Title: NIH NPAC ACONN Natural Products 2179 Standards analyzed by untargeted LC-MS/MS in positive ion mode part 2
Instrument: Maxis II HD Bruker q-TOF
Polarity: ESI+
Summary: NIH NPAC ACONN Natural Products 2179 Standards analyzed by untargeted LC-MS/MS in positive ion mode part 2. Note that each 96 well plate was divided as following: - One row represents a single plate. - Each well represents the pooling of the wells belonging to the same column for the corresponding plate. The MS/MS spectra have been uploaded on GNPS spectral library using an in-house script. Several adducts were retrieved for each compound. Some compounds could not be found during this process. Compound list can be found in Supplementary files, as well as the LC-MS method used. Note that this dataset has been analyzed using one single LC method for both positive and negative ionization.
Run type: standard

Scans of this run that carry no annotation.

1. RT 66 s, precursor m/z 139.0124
(78.974,100)
(78.997,438)
(79.021,192)
(80.000,89)
(80.990,44)
(81.014,61)
(88.992,85)
(95.997,37)
(97.007,1000)
(97.032,78)
(97.993,71)
(100.995,118)
(108.992,66)
(110.005,72)
(119.011,87)
(120.993,51)
(122.971,235)
(125.958,38)

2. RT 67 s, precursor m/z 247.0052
(78.995,57)
(90.905,161)
(97.002,73)
(109.980,58)
(110.988,63)
(111.958,54)
(120.996,46)
(123.008,39)
(125.003,252)
(125.970,118)
(128.922,60)
(140.997,116)
(142.972,35)
(143.013,367)
(143.983,397)
(146.914,37)
(153.893,325)
(157.014,34)
(158.945,45)
(159.007,899)
(161.062,57)
(168.915,221)
(168.991,408)
(171.904,773)
(186.928,1000)
(187.000,514)
(189.912,128)
(204.943,49)

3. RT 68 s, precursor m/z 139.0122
(78.994,181)
(79.020,131)
(79.976,79)
(86.998,106)
(87.955,52)
(88.986,52)
(90.981,41)
(97.008,1000)
(97.993,122)
(99.007,55)
(100.962,48)
(100.994,126)
(104.962,48)
(107.965,39)
(108.989,92)
(115.017,130)
(120.990,40)
(124.961,46)
(127.000,40)
(136.971,40)

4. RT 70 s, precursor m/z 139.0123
(76.959,42)
(78.015,72)
(78.995,691)
(79.019,164)
(90.981,155)
(97.008,1000)
(99.005,116)
(104.957,51)
(105.041,48)
(105.965,61)
(108.991,78)
(109.011,210)
(115.017,47)
(118.017,80)
(120.027,46)
(120.993,107)
(121.998,55)
(122.967,194)
(123.976,101)
(124.955,39)
(127.973,99)
(136.932,40)

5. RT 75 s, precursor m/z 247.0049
(90.901,131)
(99.003,108)
(122.995,39)
(125.002,175)
(125.974,102)
(127.991,77)
(140.998,306)
(141.019,57)
(143.012,592)
(143.984,344)
(153.893,198)
(153.961,81)
(154.899,66)
(157.019,42)
(158.047,48)
(159.007,1000)
(161.990,50)
(167.954,44)
(168.918,383)
(168.992,390)
(171.904,313)
(185.006,44)
(186.927,560)
(187.002,941)
(188.925,81)
(189.916,158)
(204.962,50)
(231.029,40)

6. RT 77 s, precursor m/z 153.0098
(72.937,74)
(78.997,362)
(81.018,62)
(90.945,67)
(90.978,94)
(97.008,1000)
(101.019,62)
(104.995,57)
(109.011,198)
(110.968,53)
(111.016,69)
(118.019,76)
(118.985,46)
(120.024,40)
(120.988,51)
(122.972,47)
(126.998,40)
(127.969,34)
(136.981,46)
(138.992,42)
(140.978,190)
(141.015,125)

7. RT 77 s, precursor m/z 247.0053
(79.019,34)
(90.902,179)
(92.902,32)
(97.007,32)
(108.909,151)
(125.001,102)
(125.972,49)
(126.924,36)
(135.927,37)
(140.997,200)
(141.017,80)
(142.977,34)
(143.011,366)
(143.983,366)
(144.077,47)
(153.886,113)
(156.975,40)
(159.008,1000)
(168.917,282)
(168.958,82)
(168.990,261)
(171.904,257)
(186.927,408)
(187.004,607)
(188.929,31)
(189.916,164)
(191.031,40)
(204.939,42)

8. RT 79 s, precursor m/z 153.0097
(72.936,108)
(78.996,1000)
(88.916,106)
(88.992,93)
(97.006,499)
(101.010,224)
(104.959,192)
(105.966,94)
(106.988,42)
(107.003,69)
(108.959,141)
(108.991,87)
(110.019,147)
(116.930,103)
(118.984,84)
(120.991,72)
(134.940,122)
(135.928,94)
(138.995,222)
(140.980,148)
(141.019,96)
(141.991,154)
(148.912,56)

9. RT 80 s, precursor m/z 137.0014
(77.986,107)
(86.002,254)
(86.992,461)
(87.927,260)
(87.996,127)
(94.993,168)
(95.009,1000)
(95.998,656)
(96.990,83)
(97.007,225)
(104.014,303)
(105.004,154)
(108.014,204)
(109.986,124)
(111.879,113)
(116.006,802)
(116.997,134)
(118.948,48)
(119.881,99)
(120.973,159)
(124.995,117)
(126.012,114)

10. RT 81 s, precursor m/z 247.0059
(79.021,49)
(83.106,63)
(90.905,147)
(97.006,89)
(105.043,46)
(105.958,51)
(109.981,54)
(125.003,204)
(125.975,200)
(140.995,166)
(141.017,69)
(143.012,602)
(143.984,513)
(153.938,60)
(153.970,44)
(155.891,60)
(159.006,1000)
(161.016,44)
(166.997,59)
(168.920,296)
(168.992,198)
(169.986,69)
(171.906,496)
(181.000,56)
(186.929,489)
(187.002,687)
(189.918,133)
(204.942,81)

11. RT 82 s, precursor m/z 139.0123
(78.996,564)
(86.992,89)
(88.993,63)
(95.046,87)
(95.997,257)
(97.005,1000)
(99.003,75)
(104.967,75)
(105.972,114)
(108.966,64)
(108.987,109)
(120.995,142)
(122.973,189)

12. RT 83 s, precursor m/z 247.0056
(88.993,55)
(90.901,180)
(97.006,54)
(99.000,87)
(108.912,166)
(125.002,291)
(127.988,44)
(140.022,32)
(140.996,269)
(142.973,34)
(143.011,506)
(143.981,338)
(150.952,43)
(153.895,314)
(155.891,47)
(157.012,33)
(159.007,1000)
(168.918,235)
(168.991,414)
(170.970,34)
(171.907,193)
(171.965,38)
(185.005,67)
(186.927,518)
(187.001,782)
(188.925,31)
(189.920,44)
(204.939,100)

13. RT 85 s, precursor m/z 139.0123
(76.960,69)
(78.991,338)
(79.024,173)
(80.022,107)
(80.986,53)
(88.992,308)
(90.978,87)
(95.010,149)
(97.009,1000)
(97.995,98)
(99.009,63)
(100.991,76)
(101.988,107)
(104.957,147)
(104.993,65)
(105.970,84)
(106.962,66)
(107.945,157)
(108.971,70)
(122.970,411)
(125.959,81)

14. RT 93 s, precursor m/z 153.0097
(78.996,118)
(79.018,66)
(88.993,70)
(95.964,59)
(97.008,1000)
(100.004,188)
(101.012,149)
(104.994,45)
(108.937,72)
(108.971,77)
(110.019,201)
(115.016,129)
(122.967,98)
(134.914,65)
(137.931,61)
(140.980,217)
(141.016,428)
(143.967,76)
(150.969,61)

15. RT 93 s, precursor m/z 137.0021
(77.989,384)
(86.005,411)
(86.992,784)
(87.123,59)
(87.995,188)
(90.948,70)
(91.080,43)
(95.009,1000)
(95.996,704)
(97.004,40)
(102.956,64)
(103.959,88)
(104.013,195)
(108.015,144)
(116.003,175)
(125.014,214)

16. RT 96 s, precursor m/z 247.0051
(90.903,105)
(108.913,92)
(109.978,75)
(116.997,40)
(117.917,58)
(123.982,51)
(124.090,78)
(125.003,76)
(131.076,43)
(140.992,54)
(142.937,57)
(142.966,79)
(143.012,537)
(143.982,535)
(145.035,42)
(153.888,102)
(157.017,76)
(159.006,831)
(166.999,89)
(168.918,317)
(168.991,405)
(171.079,42)
(171.907,213)
(185.008,39)
(186.928,674)
(187.002,1000)
(189.002,69)
(189.915,86)

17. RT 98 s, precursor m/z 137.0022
(77.988,215)
(86.007,126)
(86.994,783)
(87.929,79)
(87.998,56)
(88.056,68)
(95.008,1000)
(95.999,911)
(96.999,175)
(104.014,397)
(105.966,83)
(107.003,73)
(116.006,78)
(120.967,41)

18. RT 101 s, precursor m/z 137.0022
(72.922,45)
(73.964,55)
(74.974,67)
(77.988,67)
(78.032,55)
(86.004,313)
(86.991,492)
(87.927,40)
(95.009,990)
(95.997,1000)
(96.103,31)
(97.005,82)
(99.006,44)
(99.094,38)
(104.012,338)
(116.006,99)
(118.009,51)
(118.946,37)
(120.961,38)
(125.011,144)

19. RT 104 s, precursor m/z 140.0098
(80.984,253)
(97.008,1000)
(99.005,538)
(108.935,127)
(111.996,147)
(116.965,177)
(122.928,156)
(123.974,143)
(126.013,211)
(128.936,158)
(133.967,135)
(134.978,88)

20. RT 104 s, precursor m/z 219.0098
(78.998,56)
(79.021,45)
(97.004,37)
(97.996,37)
(110.979,45)
(119.941,32)
(122.983,38)
(134.956,37)
(140.996,78)
(141.062,34)
(143.982,223)
(158.911,31)
(159.007,1000)
(201.001,52)
(219.011,172)

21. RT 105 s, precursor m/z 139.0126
(77.987,92)
(78.996,954)
(79.020,167)
(80.991,82)
(87.991,77)
(88.991,218)
(95.009,396)
(97.007,1000)
(97.958,85)
(97.989,315)
(99.012,131)
(101.995,111)
(102.996,131)
(104.901,48)
(108.991,63)
(110.003,270)
(118.019,92)
(120.026,97)
(120.988,183)
(123.008,136)
(123.977,53)
(125.956,119)
(125.974,90)
(126.996,94)

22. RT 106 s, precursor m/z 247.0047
(90.905,40)
(99.002,37)
(108.917,68)
(111.973,44)
(125.002,200)
(125.967,98)
(126.926,45)
(140.996,154)
(143.011,331)
(143.959,44)
(143.984,374)
(153.892,265)
(154.893,35)
(157.008,43)
(159.009,1000)
(168.918,192)
(168.991,177)
(171.904,447)
(171.981,76)
(173.094,30)
(177.025,55)
(183.117,34)
(186.928,548)
(187.001,428)
(189.915,148)
(204.938,51)

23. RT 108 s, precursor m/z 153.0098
(78.996,479)
(79.024,44)
(81.020,72)
(88.964,43)
(90.948,79)
(90.980,97)
(97.008,1000)
(100.857,102)
(101.016,52)
(101.106,87)
(104.994,281)
(106.975,67)
(108.955,49)
(108.990,51)
(109.012,88)
(110.023,102)
(110.959,43)
(111.020,50)
(118.015,47)
(122.969,182)
(123.008,100)
(132.012,48)
(138.998,190)
(140.980,489)
(141.017,251)
(141.995,59)
(142.995,82)
(150.969,94)

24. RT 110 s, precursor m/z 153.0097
(74.928,141)
(78.984,107)
(78.997,118)
(88.993,201)
(90.939,81)
(90.977,86)
(93.985,106)
(97.007,1000)
(100.943,101)
(101.014,385)
(104.993,176)
(108.988,57)
(109.012,111)
(110.016,137)
(118.017,394)
(118.983,95)
(122.971,125)
(123.007,306)
(124.004,148)
(124.985,69)
(132.014,327)
(135.927,123)
(138.998,185)
(140.980,454)
(141.018,182)
(141.988,172)
(148.985,86)
(150.951,81)

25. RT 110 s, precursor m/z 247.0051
(78.997,56)
(90.902,173)
(99.004,118)
(122.976,50)
(125.002,145)
(125.974,155)
(140.996,179)
(141.981,46)
(142.972,68)
(143.011,479)
(143.984,441)
(153.895,257)
(153.973,58)
(154.897,50)
(157.013,70)
(159.007,1000)
(161.996,69)
(166.995,59)
(168.919,161)
(168.990,350)
(171.904,618)
(182.029,49)
(185.001,45)
(186.928,803)
(187.002,923)
(188.007,64)
(189.915,205)
(204.936,65)

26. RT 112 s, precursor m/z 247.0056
(79.021,74)
(90.903,172)
(97.007,91)
(108.912,60)
(109.981,171)
(112.960,55)
(118.909,51)
(125.001,249)
(126.924,87)
(127.986,68)
(130.976,51)
(138.998,46)
(140.996,349)
(143.013,612)
(143.982,194)
(153.895,292)
(159.006,940)
(161.993,42)
(168.916,293)
(168.993,512)
(170.040,44)
(171.905,521)
(186.893,45)
(186.928,893)
(187.003,1000)
(187.926,72)
(189.914,153)
(204.943,86)

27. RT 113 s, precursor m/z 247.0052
(90.905,99)
(90.958,32)
(97.009,63)
(106.969,36)
(108.913,44)
(109.979,52)
(124.975,43)
(125.002,207)
(125.972,72)
(138.981,33)
(140.997,190)
(141.025,33)
(142.019,40)
(143.011,605)
(143.984,231)
(153.894,281)
(159.006,1000)
(160.015,39)
(168.917,327)
(168.990,279)
(171.905,576)
(171.979,62)
(186.928,650)
(187.003,500)
(187.938,46)
(189.916,94)
(204.939,83)
(227.015,37)

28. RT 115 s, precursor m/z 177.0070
(77.979,44)
(86.002,400)
(86.993,152)
(87.997,83)
(91.054,136)
(95.010,1000)
(96.007,341)
(97.006,120)
(98.001,61)
(104.014,686)
(105.011,178)
(106.011,49)
(108.994,103)
(116.006,202)
(117.004,135)
(118.002,104)
(125.012,144)
(126.011,68)
(146.008,70)
(174.989,31)

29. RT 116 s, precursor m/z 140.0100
(77.987,330)
(78.992,389)
(96.984,312)
(97.004,1000)
(99.003,786)
(107.942,146)
(107.999,175)
(109.980,182)
(110.064,291)
(117.016,232)
(119.989,270)
(122.969,423)
(123.972,174)
(124.964,212)
(125.973,284)
(126.981,181)
(132.106,298)
(134.958,275)

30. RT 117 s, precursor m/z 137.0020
(77.957,38)
(77.987,210)
(80.987,77)
(86.004,467)
(86.993,728)
(87.923,70)
(89.939,34)
(95.008,1000)
(95.961,48)
(95.999,730)
(97.005,48)
(104.014,255)
(115.021,41)
(116.007,55)
(116.995,38)

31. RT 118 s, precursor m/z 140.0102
(78.996,574)
(79.024,73)
(80.991,60)
(86.994,152)
(97.008,437)
(99.004,1000)
(101.993,120)
(107.947,101)
(108.973,96)
(108.996,87)
(118.991,79)
(120.964,132)
(124.963,214)
(127.952,105)

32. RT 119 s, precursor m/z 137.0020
(71.949,34)
(76.999,47)
(77.987,288)
(78.986,52)
(86.005,138)
(86.992,545)
(87.932,38)
(87.989,68)
(95.008,1000)
(95.999,728)
(97.002,39)
(100.981,36)
(104.015,346)
(105.002,74)
(107.018,34)
(107.992,31)
(116.006,243)
(116.995,34)
(118.946,112)

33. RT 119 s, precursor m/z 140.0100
(76.962,281)
(80.991,256)
(88.992,131)
(90.989,160)
(96.002,273)
(97.007,1000)
(99.003,413)
(101.003,203)
(104.960,211)
(106.969,184)
(119.012,147)
(124.964,353)
(124.987,209)

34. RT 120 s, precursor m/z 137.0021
(74.939,41)
(76.995,67)
(77.987,316)
(78.995,108)
(86.003,369)
(86.994,604)
(89.997,64)
(90.022,37)
(90.949,48)
(92.066,31)
(95.010,1000)
(95.998,609)
(96.056,31)
(96.985,39)
(97.006,119)
(99.002,35)
(101.995,33)
(102.966,42)
(104.010,155)
(106.999,30)
(107.991,38)
(108.010,91)
(116.008,128)
(116.988,48)
(120.965,88)
(125.010,105)

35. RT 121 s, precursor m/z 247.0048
(80.991,41)
(90.892,98)
(97.009,126)
(99.005,38)
(108.915,316)
(116.061,40)
(119.003,36)
(123.999,43)
(125.002,407)
(140.994,167)
(143.012,514)
(143.983,528)
(148.092,46)
(151.966,95)
(152.889,72)
(153.895,297)
(154.890,37)
(159.007,1000)
(168.918,467)
(168.993,417)
(171.906,535)
(173.097,42)
(174.985,44)
(186.928,685)
(187.002,917)
(189.916,86)
(204.938,92)
(205.941,36)

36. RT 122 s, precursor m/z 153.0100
(74.928,124)
(78.995,838)
(79.021,57)
(97.008,1000)
(101.000,174)
(104.998,59)
(106.959,59)
(110.014,82)
(111.025,43)
(118.018,86)
(123.009,411)
(123.928,88)
(124.999,165)
(125.959,48)
(136.931,36)
(137.927,115)
(138.960,57)
(139.000,111)
(139.943,66)
(140.980,283)
(141.016,450)
(141.987,63)
(148.985,67)

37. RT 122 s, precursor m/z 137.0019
(74.008,59)
(77.987,205)
(86.005,51)
(86.090,53)
(86.992,417)
(87.931,32)
(88.123,37)
(95.009,1000)
(95.999,505)
(97.001,133)
(99.003,108)
(102.952,42)
(104.013,166)
(107.002,68)
(116.005,151)
(118.946,33)
(125.010,50)

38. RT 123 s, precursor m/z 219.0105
(78.997,42)
(92.976,37)
(97.979,37)
(99.001,60)
(119.000,41)
(120.938,43)
(121.998,31)
(122.980,33)
(125.976,31)
(134.955,191)
(140.998,89)
(143.932,60)
(143.983,461)
(146.058,72)
(147.067,182)
(148.069,45)
(159.007,1000)
(161.993,66)
(162.093,69)
(177.021,70)
(219.012,87)

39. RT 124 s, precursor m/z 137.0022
(71.010,51)
(74.014,89)
(77.987,133)
(78.997,39)
(86.002,182)
(86.061,38)
(86.969,44)
(86.991,554)
(87.928,46)
(90.000,91)
(95.008,513)
(96.000,1000)
(97.003,58)
(98.096,35)
(99.001,83)
(104.013,496)
(104.982,35)
(108.012,77)
(116.004,247)
(117.874,40)
(120.946,49)
(125.011,40)

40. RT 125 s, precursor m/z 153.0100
(78.995,569)
(88.992,67)
(92.951,57)
(97.007,1000)
(101.010,246)
(104.993,367)
(106.989,92)
(108.960,68)
(108.991,299)
(118.018,114)
(122.968,205)
(123.006,372)
(123.977,62)
(132.931,80)
(139.002,152)
(140.978,85)
(141.017,351)
(141.986,268)
(143.962,87)
(150.963,113)

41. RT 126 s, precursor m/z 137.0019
(73.980,46)
(76.994,83)
(77.970,32)
(77.988,114)
(78.990,49)
(86.003,345)
(86.943,35)
(86.993,533)
(95.009,1000)
(96.000,771)
(97.005,93)
(102.953,55)
(104.015,544)
(105.010,32)
(108.992,34)
(116.005,93)
(116.993,36)
(120.963,32)
(122.004,32)
(125.012,63)

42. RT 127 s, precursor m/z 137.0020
(77.987,314)
(80.014,41)
(86.003,375)
(86.992,763)
(87.927,80)
(87.997,74)
(88.022,33)
(95.009,1000)
(95.999,701)
(98.990,62)
(99.005,125)
(99.056,63)
(101.961,55)
(102.952,39)
(104.014,329)
(107.990,68)
(108.012,88)
(109.930,36)
(110.998,47)
(116.005,168)
(116.150,34)
(118.949,96)
(125.009,84)

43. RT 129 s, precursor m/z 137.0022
(70.978,73)
(76.987,57)
(77.002,58)
(77.966,76)
(77.986,131)
(78.016,53)
(78.889,52)
(86.004,615)
(86.950,35)
(86.993,806)
(87.929,57)
(87.996,56)
(91.976,52)
(95.010,736)
(96.000,1000)
(97.003,158)
(100.984,53)
(102.956,49)
(104.013,562)
(107.004,52)
(109.988,42)
(112.845,37)
(116.007,190)
(116.912,35)
(116.997,163)
(118.952,91)
(125.008,59)
(133.980,49)

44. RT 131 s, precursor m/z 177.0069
(77.984,51)
(86.002,218)
(86.995,222)
(87.998,55)
(95.009,1000)
(96.006,225)
(97.003,90)
(104.014,366)
(105.010,54)
(107.990,61)
(108.995,107)
(113.019,32)
(116.006,200)
(117.004,98)
(118.003,46)
(118.987,32)
(125.010,81)
(126.010,40)
(146.011,65)

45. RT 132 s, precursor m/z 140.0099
(80.992,243)
(96.970,220)
(97.006,1000)
(98.981,234)
(99.002,922)
(108.008,354)
(110.006,526)
(122.969,149)
(124.947,131)

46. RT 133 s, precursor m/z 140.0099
(78.997,780)
(86.991,411)
(88.998,597)
(92.964,341)
(95.962,316)
(96.006,336)
(97.008,1000)
(99.000,427)
(102.970,304)
(108.965,341)
(110.984,249)
(111.993,297)
(119.006,408)
(123.993,186)
(124.965,833)

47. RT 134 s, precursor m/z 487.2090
(81.026,122)
(81.071,111)
(91.056,172)
(97.029,156)
(130.064,120)
(143.034,132)
(144.057,138)
(144.081,248)
(154.988,150)
(165.037,139)
(168.058,189)
(185.106,178)
(220.111,190)
(226.958,159)
(231.094,108)
(248.116,125)
(253.071,130)
(258.929,124)
(279.146,126)
(283.790,160)
(307.147,861)
(311.102,136)
(325.154,1000)
(326.161,127)
(362.049,108)
(379.000,117)
(426.274,127)
(487.215,722)

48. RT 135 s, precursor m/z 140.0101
(78.999,1000)
(90.991,232)
(97.006,640)
(99.004,741)
(123.098,304)
(124.963,281)
(127.985,273)

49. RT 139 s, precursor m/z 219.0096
(97.008,205)
(99.002,133)
(125.975,108)
(134.957,131)
(139.987,34)
(140.995,245)
(143.984,479)
(157.008,42)
(158.951,52)
(158.982,60)
(159.007,1000)
(219.009,81)

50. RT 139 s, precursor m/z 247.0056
(81.002,53)
(90.905,110)
(107.981,35)
(109.975,59)
(125.002,256)
(126.925,42)
(140.994,94)
(142.079,53)
(142.922,54)
(143.012,545)
(143.085,34)
(143.983,278)
(146.914,45)
(153.893,369)
(157.014,59)
(159.007,1000)
(159.078,48)
(168.918,259)
(168.993,248)
(169.922,36)
(171.904,605)
(172.906,60)
(185.007,47)
(186.929,466)
(186.963,45)
(187.003,705)
(189.915,116)
(204.943,121)

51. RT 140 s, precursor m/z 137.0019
(77.988,296)
(79.060,42)
(79.980,41)
(86.004,368)
(86.992,655)
(87.109,47)
(87.906,32)
(87.926,68)
(87.999,97)
(89.999,41)
(95.009,529)
(95.998,1000)
(97.007,34)
(99.007,82)
(104.014,513)
(105.002,30)
(108.010,45)
(109.959,42)
(116.007,138)
(125.008,43)
